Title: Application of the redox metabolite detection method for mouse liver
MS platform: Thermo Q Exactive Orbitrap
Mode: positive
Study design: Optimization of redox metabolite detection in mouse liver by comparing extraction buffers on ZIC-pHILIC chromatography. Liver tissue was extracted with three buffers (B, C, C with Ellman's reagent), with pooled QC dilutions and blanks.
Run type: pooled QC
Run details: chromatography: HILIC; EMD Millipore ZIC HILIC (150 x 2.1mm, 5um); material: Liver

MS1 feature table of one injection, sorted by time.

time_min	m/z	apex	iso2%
7.11	332.170	2.3e4	-
7.13	306.081	8.5e4	-
7.13	449.032	3.3e4	-
7.13	457.158	2.4e4	-
7.13	174.112	2.1e4	-
7.13	483.408	2.0e4	-
7.13	155.047	2.0e4	-
7.13	262.143	1.9e4	-
7.13	629.553	1.8e4	-
7.16	221.110	1.2e5	-
7.16	240.096	1.1e5	-
7.16	537.355	4.0e4	-
7.16	270.217	3.9e4	-
7.16	322.055	3.5e4	-
7.16	761.587	2.7e4	-
7.16	444.404	2.5e4	-
7.16	158.190	2.3e4	-
7.16	376.306	2.2e4	-
7.18	348.070	3.2e4	-
7.18	180.159	3.2e4	-
7.18	197.154	3.1e4	-
7.18	157.134	2.9e4	-
7.18	288.203	2.5e4	-
7.18	439.101	2.0e4	-
7.18	124.059	2.0e4	-
7.21	808.145	7.0e4	-
7.21	265.179	5.6e4	-
7.21	200.201	2.5e4	-
7.21	388.342	1.8e4	-
7.23	152.057	8.3e4	-
7.23	830.127	3.2e4	-
7.23	824.148	2.2e4	-
7.23	82.014	1.8e4	-
7.26	284.099	9.6e4	-
7.26	98.984	4.8e4	-
7.26	226.159	4.4e4	-
7.26	109.101	2.8e4	-
7.26	156.077	2.7e4	-
7.26	157.122	2.7e4	-
7.26	266.914	2.3e4	-
